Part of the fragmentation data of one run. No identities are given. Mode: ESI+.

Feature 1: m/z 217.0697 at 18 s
# HIGH [> 33 %]
144.1034
# MID [8–33 %]
84.0817; 140.0713
# LOW [≤ 8 %]
72.0806; 90.0554; 96.0419; 109.0689; 116.0729; 126.0180; 126.0938; 138.0582; 145.1069; 158.0811; 200.1281; 215.1441; 217.0674

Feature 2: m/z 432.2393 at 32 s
# HIGH [> 33 %]
224.0812; 319.1558; 337.1667
# MID [8–33 %]
132.1024; 137.0468; 160.0645; 188.0595; 206.0714; 207.0564; 301.1475; 320.1557
# LOW [≤ 8 %]
86.0969; 133.1030; 140.0409; 142.0565; 147.1135; 153.0258; 158.0532; 165.0556; 170.0491; 171.0333; 178.0748; 182.0814; 187.1088; 189.0414; 204.0665; 206.0342; 225.0813; 229.0381; 260.0816; 260.1964; 284.1211; 291.1582; 302.1293; 321.1037; 338.1641

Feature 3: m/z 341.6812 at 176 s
# HIGH [> 33 %]
110.0721
# MID [8–33 %]
86.0972; 306.1213; 324.1319
# LOW [≤ 8 %]
83.0603; 84.0448; 93.0460; 95.0620; 102.0555; 111.0754; 120.0819; 122.0724; 138.0679; 141.0663; 141.1040; 156.0782; 159.0768; 165.0790; 166.0625; 166.0869; 176.0838; 181.1101; 187.1077; 207.0884; 212.0925; 221.1053; 235.0844; 249.0991; 252.1110; 253.0947; 261.0982; 267.1100; 270.1219; 278.1269; 288.1094; 296.1350

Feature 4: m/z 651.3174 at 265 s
# HIGH [> 33 %]
136.0766; 249.1610
# MID [8–33 %]
86.0973; 110.0721; 137.0805; 182.0831; 237.1360; 277.1554; 513.2441
# LOW [≤ 8 %]
91.0548; 119.0492; 120.0806; 159.0932; 165.0523; 180.1015; 187.1080; 209.1432; 223.1087; 229.1561; 250.1657; 251.1512; 263.1010; 274.1223; 283.1299; 287.1388; 320.1935; 350.1647; 376.1873; 392.1857; 485.2555; 514.2453; 539.2504; 552.2054; 554.2454; 612.3124; 626.3185

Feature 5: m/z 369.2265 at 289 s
# HIGH [> 33 %]
369.2264
# MID [8–33 %]
353.1933
# LOW [≤ 8 %]
107.0873; 119.0848; 131.0855; 133.1070; 145.1007; 146.1047; 147.1155; 159.1168; 196.1235; 199.1495; 211.1475; 227.1390; 239.1863; 335.1851; 351.2357; 353.2416

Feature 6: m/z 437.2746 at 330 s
# HIGH [> 33 %]
355.2656; 409.1811
# MID [8–33 %]
185.1352; 254.2062; 356.2690; 407.1727; 410.1890; 425.1817; 427.1948; 429.2281; 434.2910
# LOW [≤ 8 %]
81.0713; 93.0711; 109.1016; 119.0874; 145.1028; 147.1192; 159.1182; 161.1353; 183.1149; 199.1488; 213.1681; 227.1413; 227.1803; 245.1565; 255.2104; 259.1705; 273.1871; 337.2512; 357.2701; 389.1548; 405.1533; 408.1696; 411.2212; 426.2002; 428.1956

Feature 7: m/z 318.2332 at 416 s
# HIGH [> 33 %]
69.0691; 81.0710; 83.0868; 93.0699; 95.0864; 97.0658; 97.1025; 107.0863; 109.1004; 110.9746; 119.0843; 121.1030; 133.1033; 135.1178; 151.1118; 161.1342; 171.0341; 179.1434; 189.0446; 189.1626; 231.0939; 241.1093; 245.1072; 271.1228; 289.1844; 309.2101
# MID [8–33 %]
123.1181; 128.9846

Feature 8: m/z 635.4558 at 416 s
# HIGH [> 33 %]
337.2065; 355.2164
# MID [8–33 %]
338.2088; 356.2198
# LOW [≤ 8 %]
339.2143; 357.2219; 359.2049; 635.4564

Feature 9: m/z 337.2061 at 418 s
# HIGH [> 33 %]
337.2057
# MID [8–33 %]
319.1951
# LOW [≤ 8 %]
295.1570; 320.2078

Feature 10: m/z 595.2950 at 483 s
# HIGH [> 33 %]
595.2948
# MID [8–33 %]
467.2778; 535.2719; 536.2783
# LOW [≤ 8 %]
280.0998; 449.2334; 465.2729; 469.2822; 510.3225; 520.2542; 531.3061; 541.2988; 549.3434; 567.2983; 570.3259; 580.2696

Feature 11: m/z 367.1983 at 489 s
# HIGH [> 33 %]
367.1980
# MID [8–33 %]
317.2030
# LOW [≤ 8 %]
209.0510; 227.0582; 267.0912; 299.1917

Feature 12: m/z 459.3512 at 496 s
# HIGH [> 33 %]
457.3528
# MID [8–33 %]
162.0243; 165.0932; 205.1259
# LOW [≤ 8 %]
130.0540; 149.0993; 175.1173; 177.0942; 191.1084; 219.1420; 231.1416; 319.1942; 337.2076; 413.3511; 419.1235; 441.3399; 457.2744

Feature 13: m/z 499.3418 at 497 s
# HIGH [> 33 %]
499.3439
# LOW [≤ 8 %]
87.0442; 155.0116; 232.1340; 337.2055; 372.2205; 481.3285; 484.3067; 485.3082; 497.2933; 497.3695

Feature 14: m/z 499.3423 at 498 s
# HIGH [> 33 %]
499.3426
# MID [8–33 %]
372.2218; 484.3076
# LOW [≤ 8 %]
485.3114; 497.3520

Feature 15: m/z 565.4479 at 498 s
# HIGH [> 33 %]
565.4474
# MID [8–33 %]
293.2106; 295.2291
# LOW [≤ 8 %]
283.2678; 294.2160; 296.2312; 521.3367; 563.3715; 563.4304

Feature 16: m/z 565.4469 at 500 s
# HIGH [> 33 %]
565.4479
# MID [8–33 %]
293.2116; 295.2261
# LOW [≤ 8 %]
294.2154; 296.2314; 563.3253; 563.3757; 563.4300

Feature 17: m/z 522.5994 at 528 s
# HIGH [> 33 %]
522.6038
# LOW [≤ 8 %]
270.3197; 298.3501; 309.2834

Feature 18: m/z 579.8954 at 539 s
# HIGH [> 33 %]
87.0456
# MID [8–33 %]
534.3423; 559.3697; 559.8740; 577.3538; 578.3561

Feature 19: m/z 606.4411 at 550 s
# HIGH [> 33 %]
87.0462; 547.2768
# MID [8–33 %]
99.0836; 157.1241; 203.1335; 548.2667; 591.3757; 603.4130; 604.4021

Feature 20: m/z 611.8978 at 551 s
# HIGH [> 33 %]
87.0458; 611.8962
# MID [8–33 %]
588.3929; 609.3005
# LOW [≤ 8 %]
203.1309; 533.3358; 589.3885; 608.2925

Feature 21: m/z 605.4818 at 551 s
# HIGH [> 33 %]
605.4839
# MID [8–33 %]
87.0453; 307.2303; 603.4167
# LOW [≤ 8 %]
308.2356; 321.2475; 547.2755

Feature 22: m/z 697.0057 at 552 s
# HIGH [> 33 %]
117.0943; 233.1814

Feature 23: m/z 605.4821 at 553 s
# HIGH [> 33 %]
605.4823
# MID [8–33 %]
307.2294; 321.2444
# LOW [≤ 8 %]
87.0449; 308.2313; 321.2007; 322.2491; 603.4126

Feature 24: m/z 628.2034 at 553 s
# HIGH [> 33 %]
223.0675; 285.0148; 299.0666; 355.0749; 356.0752
# MID [8–33 %]
224.0688; 225.0471; 281.0570; 286.0145; 300.0667; 357.0729; 359.0321; 371.1074
# LOW [≤ 8 %]
73.0495; 91.0576; 149.0473; 167.0573; 207.0342; 226.0466; 227.0393; 239.0983; 267.0021; 282.0559; 287.0099; 297.0870; 301.0594; 303.0216; 341.0213; 358.0739; 360.0338; 372.1063; 373.0860; 429.0951; 430.0933; 445.1245; 625.0443

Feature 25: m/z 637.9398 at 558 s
# HIGH [> 33 %]
87.0457
# MID [8–33 %]
117.0914; 203.1271; 226.9552; 341.1996; 359.2094; 390.8617; 617.4167; 617.9174; 635.1620
# LOW [≤ 8 %]
90.9803; 175.1387; 475.2936; 533.3442

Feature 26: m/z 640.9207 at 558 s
# HIGH [> 33 %]
640.9205
# MID [8–33 %]
87.0453
# LOW [≤ 8 %]
117.0939; 203.1311; 221.1347; 233.1794; 310.3175; 322.8718; 390.8669; 417.2546; 591.3898; 617.4219; 617.9171

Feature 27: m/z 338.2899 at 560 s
# HIGH [> 33 %]
338.2897
# MID [8–33 %]
134.0990
# LOW [≤ 8 %]
135.1019; 266.1951; 267.2005; 282.2228

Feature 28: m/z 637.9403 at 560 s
# HIGH [> 33 %]
87.0457
# MID [8–33 %]
117.0940; 158.9690; 175.1318; 203.1310; 226.9548; 255.1663; 261.1727; 341.1964; 390.8561; 617.4224; 617.9102
# LOW [≤ 8 %]
81.0322; 591.3884; 618.4141

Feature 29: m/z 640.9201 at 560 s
# HIGH [> 33 %]
640.9177
# MID [8–33 %]
87.0464; 617.4180
# LOW [≤ 8 %]
203.1317; 204.1381; 341.2003; 417.2464; 475.2956; 533.3403; 617.9139; 618.4227

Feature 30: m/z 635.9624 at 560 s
# HIGH [> 33 %]
87.0454
# MID [8–33 %]
117.0919; 145.0904; 203.1303; 226.9539; 341.1979; 475.2838; 633.1558

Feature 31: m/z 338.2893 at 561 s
# HIGH [> 33 %]
134.0982; 338.2902
# MID [8–33 %]
267.2039
# LOW [≤ 8 %]
135.1021; 266.1997

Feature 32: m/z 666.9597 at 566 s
# HIGH [> 33 %]
87.0455
# MID [8–33 %]
88.0497; 203.1334; 233.1776; 599.4332; 600.4299; 621.4254; 622.0438; 663.4611

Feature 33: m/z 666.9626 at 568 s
# HIGH [> 33 %]
87.0458
# MID [8–33 %]
145.0889; 203.1330; 417.2520; 646.4439; 646.9379
# LOW [≤ 8 %]
59.0528; 175.1387; 200.1261; 342.2038; 399.2445; 515.3223; 533.3344; 599.4274; 622.0360; 647.4491; 649.4215

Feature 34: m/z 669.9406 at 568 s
# HIGH [> 33 %]
669.9434
# MID [8–33 %]
87.0456
# LOW [≤ 8 %]
184.8896; 200.1229; 203.1318; 204.1379; 255.1603; 261.1747; 319.2144; 341.2021; 361.2443; 417.2478; 475.2900; 533.3432; 617.9184; 622.0342; 646.4390; 646.9490; 647.4365; 647.9383

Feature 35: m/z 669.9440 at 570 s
# HIGH [> 33 %]
87.0457; 669.9420
# MID [8–33 %]
203.1323; 646.4370
# LOW [≤ 8 %]
81.0325; 88.0505; 200.1271; 204.1367; 226.9602; 261.1765; 319.2205; 341.1996; 359.2088; 361.2355; 417.2527; 458.2924; 475.2934; 515.3237; 533.3308; 591.3837; 622.0417; 646.9350; 647.4468; 649.4304

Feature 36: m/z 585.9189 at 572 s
# HIGH [> 33 %]
99.0825; 157.1249; 322.8680; 537.3799; 565.3870; 565.8927; 582.8726

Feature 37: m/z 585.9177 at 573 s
# HIGH [> 33 %]
157.1265; 184.8941; 565.3968; 582.8796
# MID [8–33 %]
565.9017; 582.3661; 583.3931

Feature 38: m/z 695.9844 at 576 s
# HIGH [> 33 %]
87.0453
# MID [8–33 %]
89.0653; 117.0919; 203.1321; 204.1374; 216.9267; 218.9235; 226.9548; 261.1763; 675.4612

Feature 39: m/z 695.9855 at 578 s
# HIGH [> 33 %]
87.0458
# MID [8–33 %]
117.0932; 145.0881; 175.1366; 200.1259; 203.1320; 226.9573; 261.1758; 417.2574; 675.4583; 675.9684; 676.4644
# LOW [≤ 8 %]
88.0503; 204.1365; 216.9275; 218.9236; 233.1831; 291.2244; 319.2094; 359.2095; 399.2462; 429.2871; 533.3348; 591.3839; 649.4232

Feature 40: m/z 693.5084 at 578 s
# HIGH [> 33 %]
87.0459
# MID [8–33 %]
88.0503; 117.0932; 175.1373; 203.1324; 261.1724; 675.4672; 691.4678
# LOW [≤ 8 %]
81.0328; 99.0858; 115.0779; 145.0861; 157.1268; 216.9244; 226.9588; 233.1790; 242.8538; 352.8101; 417.2531; 533.3340; 591.3787; 649.4256; 690.4554

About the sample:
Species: Mus musculus
Acquired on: maXis
Preparation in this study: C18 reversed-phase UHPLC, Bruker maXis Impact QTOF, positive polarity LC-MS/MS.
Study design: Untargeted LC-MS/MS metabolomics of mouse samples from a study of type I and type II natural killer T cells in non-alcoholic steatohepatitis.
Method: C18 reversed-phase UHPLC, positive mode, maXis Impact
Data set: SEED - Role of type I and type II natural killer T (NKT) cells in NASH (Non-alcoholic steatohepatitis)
